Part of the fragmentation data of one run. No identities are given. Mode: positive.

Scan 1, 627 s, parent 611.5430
120.002; 68
158.971; 71
226.951; 82
255.236; 65
277.188; 71
326.308; 54
379.232; 61
474.931; 64
573.695; 98
609.443; 100

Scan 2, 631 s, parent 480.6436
85.973; 65
116.050; 64
128.141; 65
184.886; 100
218.895; 95
256.265; 65
275.111; 70
314.178; 67
444.805; 64
474.332; 64

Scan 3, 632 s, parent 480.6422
191.189; 98
210.116; 82
226.957; 77
228.236; 80
242.288; 82
351.266; 92
393.472; 82
399.281; 85
413.883; 85
441.312; 100

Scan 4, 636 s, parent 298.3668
177.019; 40
184.892; 100
187.150; 37
221.912; 44
233.223; 55
241.218; 35
252.876; 32
260.875; 52
261.245; 42
283.160; 44

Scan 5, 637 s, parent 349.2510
213.075; 79
236.994; 71
288.135; 72
295.194; 69
307.251; 71
308.239; 81
331.288; 74
347.128; 76
347.169; 100
347.194; 95

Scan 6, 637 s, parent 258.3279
60.983; 96
103.072; 69
143.085; 73
147.113; 75
154.169; 90
188.030; 78
217.044; 100
239.150; 94
256.260; 96

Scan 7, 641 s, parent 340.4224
123.122; 83
135.000; 87
185.775; 74
206.189; 96
261.191; 92
268.298; 92
280.231; 87
294.883; 100
297.156; 81
338.114; 92

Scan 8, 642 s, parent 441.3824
306.894; 100
307.900; 59
329.234; 56
362.344; 57
371.155; 100
371.820; 69
372.171; 57
435.508; 57
438.497; 64
439.223; 98

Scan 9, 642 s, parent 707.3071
158.966; 83
177.166; 61
226.951; 100
283.041; 55
296.985; 56
336.923; 84
371.164; 81
379.922; 61
482.372; 56
705.467; 62

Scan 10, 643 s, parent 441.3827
260.885; 24
306.895; 32
341.191; 24
371.162; 71
372.164; 40
437.246; 35
438.239; 31
438.498; 100
439.236; 32
439.502; 48

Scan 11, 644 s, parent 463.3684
226.955; 100
227.955; 64
242.280; 43
376.133; 46
385.785; 46
393.218; 72
419.297; 63
420.317; 81
440.985; 51
461.279; 58

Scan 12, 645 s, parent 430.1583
129.050; 7
158.962; 19
185.102; 7
226.951; 100
227.954; 9
294.936; 12
320.859; 8
362.923; 7
364.195; 7
427.261; 7

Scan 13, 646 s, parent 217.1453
130.984; 27
189.104; 30
214.259; 41
215.099; 27
215.122; 100

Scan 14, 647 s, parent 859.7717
121.103; 7
161.135; 7
226.953; 10
257.147; 7
441.295; 100
442.298; 26
443.302; 15
494.271; 7
720.932; 7
792.500; 10

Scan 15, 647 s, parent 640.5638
144.003; 31
151.070; 31
158.965; 56
226.947; 43
283.260; 32
362.924; 100
391.222; 32
403.328; 40
570.306; 37
638.608; 35

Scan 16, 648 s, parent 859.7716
171.116; 8
226.951; 15
315.148; 9
320.867; 11
438.508; 13
439.503; 9
441.296; 100
442.297; 21
531.372; 9
856.672; 11

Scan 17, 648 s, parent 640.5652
216.924; 51
223.090; 53
226.952; 100
241.138; 51
283.271; 58
362.928; 57
507.082; 51
637.440; 57
638.481; 56
638.958; 51

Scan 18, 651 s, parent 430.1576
90.981; 8
158.962; 35
165.982; 9
179.830; 8
191.147; 9
226.949; 100
227.951; 15
311.295; 8
428.238; 8
428.392; 8

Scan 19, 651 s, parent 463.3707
95.083; 31
133.085; 31
158.965; 28
159.140; 25
226.951; 100
275.154; 25
373.224; 25
460.421; 27
460.784; 26
461.419; 50

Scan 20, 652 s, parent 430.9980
107.027; 8
143.852; 8
158.963; 20
226.950; 100
227.952; 11
251.201; 8
320.864; 10
429.170; 8
429.254; 10
429.317; 12

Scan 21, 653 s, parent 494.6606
129.150; 13
226.951; 100
242.287; 13
362.925; 18
447.794; 12
453.823; 12
455.311; 24
463.274; 20
464.291; 13
492.545; 24

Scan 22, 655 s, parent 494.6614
158.965; 48
226.949; 100
242.281; 22
270.314; 35
294.941; 21
320.000; 24
362.923; 33
435.238; 16
455.306; 35
492.553; 44

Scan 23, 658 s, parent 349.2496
56.903; 51
213.002; 35
226.946; 33
282.942; 38
283.186; 42
347.171; 31
347.184; 25
347.246; 100

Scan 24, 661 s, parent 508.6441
242.922; 30
256.262; 49
284.293; 47
306.896; 41
349.177; 30
441.295; 100
505.197; 33
505.338; 37
506.280; 36
506.570; 36

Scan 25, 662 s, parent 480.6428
73.942; 21
215.961; 21
226.948; 27
228.276; 25
286.291; 24
312.083; 32
347.986; 20
374.300; 23
441.298; 100
442.303; 36

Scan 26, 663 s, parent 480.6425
107.962; 18
149.023; 28
226.952; 23
242.286; 22
388.038; 21
440.203; 18
441.294; 100
442.149; 22
442.304; 26
477.321; 39

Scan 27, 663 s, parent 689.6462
215.141; 26
226.955; 21
285.187; 100
286.179; 23
328.235; 24
353.243; 23
657.486; 20
685.438; 39
686.430; 37
687.422; 22

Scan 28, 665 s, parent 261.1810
78.054; 91
122.096; 88
152.102; 93
162.106; 72
170.217; 82
173.109; 70
223.141; 82
230.867; 63
259.115; 42
259.155; 100

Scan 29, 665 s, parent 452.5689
102.086; 58
184.891; 64
220.946; 53
228.231; 100
244.080; 69
298.698; 55
315.150; 53
340.365; 57
385.179; 54
422.335; 54

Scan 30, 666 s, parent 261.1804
171.972; 42
173.104; 42
178.989; 38
188.986; 100
208.962; 39
215.891; 40
220.870; 43
232.874; 45
259.230; 50
259.277; 86

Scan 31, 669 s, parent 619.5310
226.949; 100
324.201; 46
399.223; 46
450.924; 47
495.231; 48
548.383; 49
589.395; 53
617.355; 47
617.529; 51
617.861; 59

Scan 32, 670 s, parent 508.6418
157.040; 36
233.091; 48
256.260; 84
284.296; 100
318.001; 77
394.013; 44
437.224; 38
453.784; 49
506.398; 47
506.549; 61

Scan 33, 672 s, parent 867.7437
191.104; 33
226.948; 39
285.182; 29
295.129; 32
362.174; 37
363.190; 100
381.240; 30
397.276; 29
431.254; 54
531.308; 36

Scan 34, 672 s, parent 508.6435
256.263; 81
257.264; 64
284.292; 100
290.178; 58
300.007; 64
371.163; 94
400.790; 59
439.139; 87
440.517; 64
506.568; 93

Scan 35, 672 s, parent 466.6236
158.964; 54
173.093; 49
203.023; 49
239.149; 52
242.279; 91
243.291; 80
463.278; 100
463.783; 62
464.297; 61
464.520; 64

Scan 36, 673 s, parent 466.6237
145.102; 48
149.024; 49
197.084; 56
265.958; 100
271.210; 53
351.196; 53
463.314; 74
463.775; 69
464.282; 52
464.510; 50

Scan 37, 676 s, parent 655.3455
158.963; 19
181.066; 100
182.070; 22
226.949; 19
282.196; 13
435.165; 37
435.228; 12
436.178; 23
651.971; 13
653.407; 19

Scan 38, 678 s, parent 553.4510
441.216; 18
497.280; 100
498.280; 34
508.545; 46
509.549; 14
510.556; 8
550.619; 8
551.354; 22
551.625; 8
551.833; 9

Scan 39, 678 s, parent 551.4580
441.213; 14
442.215; 12
481.272; 7
497.278; 100
498.281; 41
499.284; 7
508.542; 51
509.546; 22
549.330; 7
549.403; 7

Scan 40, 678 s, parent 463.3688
128.114; 53
135.118; 45
149.024; 53
158.962; 63
174.107; 42
226.951; 100
313.206; 50
402.054; 55
404.180; 44
461.343; 43

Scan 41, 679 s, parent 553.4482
441.213; 4
442.224; 3
497.279; 100
498.284; 32
499.289; 5
508.544; 17
509.543; 8
510.549; 6
550.627; 6
551.353; 11

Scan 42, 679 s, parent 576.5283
251.045; 17
307.108; 53
308.110; 13
363.171; 54
419.229; 24
475.294; 90
476.299; 32
520.354; 100
521.359; 30
574.412; 14

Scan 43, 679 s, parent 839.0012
226.950; 100
227.955; 15
362.934; 25
430.913; 33
498.891; 14
583.264; 15
634.878; 18
702.870; 22
770.842; 17
836.600; 14

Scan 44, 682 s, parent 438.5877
135.048; 51
173.019; 74
202.176; 54
263.120; 53
371.161; 100
391.285; 54
433.064; 72
434.976; 55
436.222; 78
436.349; 98

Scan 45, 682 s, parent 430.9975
158.964; 14
182.891; 5
184.882; 5
226.950; 100
227.953; 7
265.962; 5
305.133; 6
333.923; 5
429.241; 5
429.320; 13

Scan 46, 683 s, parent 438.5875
133.085; 55
175.885; 51
201.851; 46
214.255; 45
215.268; 45
242.285; 50
253.878; 47
371.169; 100
403.256; 45
436.236; 53

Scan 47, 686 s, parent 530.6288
179.124; 12
195.111; 13
226.806; 18
226.951; 100
293.142; 13
430.405; 13
459.279; 12
526.822; 20
528.285; 15
528.553; 15

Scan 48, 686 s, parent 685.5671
226.949; 31
265.961; 9
515.311; 9
621.455; 10
626.409; 11
632.615; 10
653.467; 21
683.431; 100
683.560; 14
683.616; 19

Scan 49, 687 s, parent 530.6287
158.975; 25
189.011; 29
223.141; 21
226.948; 100
259.220; 21
281.165; 23
288.186; 20
360.200; 25
363.156; 21
528.543; 21

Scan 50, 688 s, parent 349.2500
234.888; 48
279.219; 46
290.135; 49
303.155; 42
331.241; 67
347.164; 39
347.219; 100
347.254; 83
349.245; 48

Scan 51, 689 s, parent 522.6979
140.142; 24
184.885; 27
195.134; 27
270.314; 100
271.314; 26
320.870; 42
455.312; 37
456.315; 26
519.352; 30
520.580; 39

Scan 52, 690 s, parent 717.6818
245.150; 53
329.243; 65
362.927; 48
430.921; 59
447.917; 49
498.901; 57
697.477; 57
714.525; 100
715.434; 54
715.515; 75

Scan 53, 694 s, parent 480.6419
149.016; 37
156.107; 38
167.031; 31
230.804; 37
240.262; 34
256.295; 44
270.879; 36
376.258; 41
441.298; 100
442.289; 33

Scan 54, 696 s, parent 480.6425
123.116; 51
209.044; 50
227.258; 70
228.256; 100
303.020; 52
355.265; 52
361.110; 51
421.166; 52
434.336; 51
441.296; 83

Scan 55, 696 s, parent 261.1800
105.951; 48
107.085; 60
130.081; 69
163.907; 49
189.109; 64
217.129; 46
218.159; 54
219.098; 57
221.185; 49
259.105; 100

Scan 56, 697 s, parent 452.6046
156.077; 75
243.084; 66
292.799; 73
305.162; 81
325.102; 59
371.176; 63
385.173; 100
413.265; 62
426.288; 62
450.366; 93

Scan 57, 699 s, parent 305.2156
140.935; 69
174.101; 71
193.811; 63
236.910; 66
303.139; 100
303.205; 74

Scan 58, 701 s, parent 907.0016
158.963; 30
226.950; 100
294.937; 17
362.925; 23
363.935; 18
430.912; 24
494.558; 20
634.872; 21
702.866; 31
803.571; 17

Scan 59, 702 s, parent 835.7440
158.961; 13
226.952; 100
362.930; 30
430.920; 14
497.224; 11
566.892; 27
634.874; 11
702.870; 13
771.482; 15
791.692; 10

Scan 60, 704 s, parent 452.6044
187.033; 100
188.092; 25
228.267; 24
368.285; 26
371.374; 25
381.303; 25
385.178; 37
419.265; 24
448.371; 28
450.092; 26

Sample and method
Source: Cyanobacteria
Mass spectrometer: maXis
Preparation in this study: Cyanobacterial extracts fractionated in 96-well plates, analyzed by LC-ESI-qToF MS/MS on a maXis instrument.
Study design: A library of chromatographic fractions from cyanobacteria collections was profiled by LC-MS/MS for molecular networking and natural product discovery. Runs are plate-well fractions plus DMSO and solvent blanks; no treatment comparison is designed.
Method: LC-ESI-qToF MS/MS, maXis
Title: Cyanobacteria
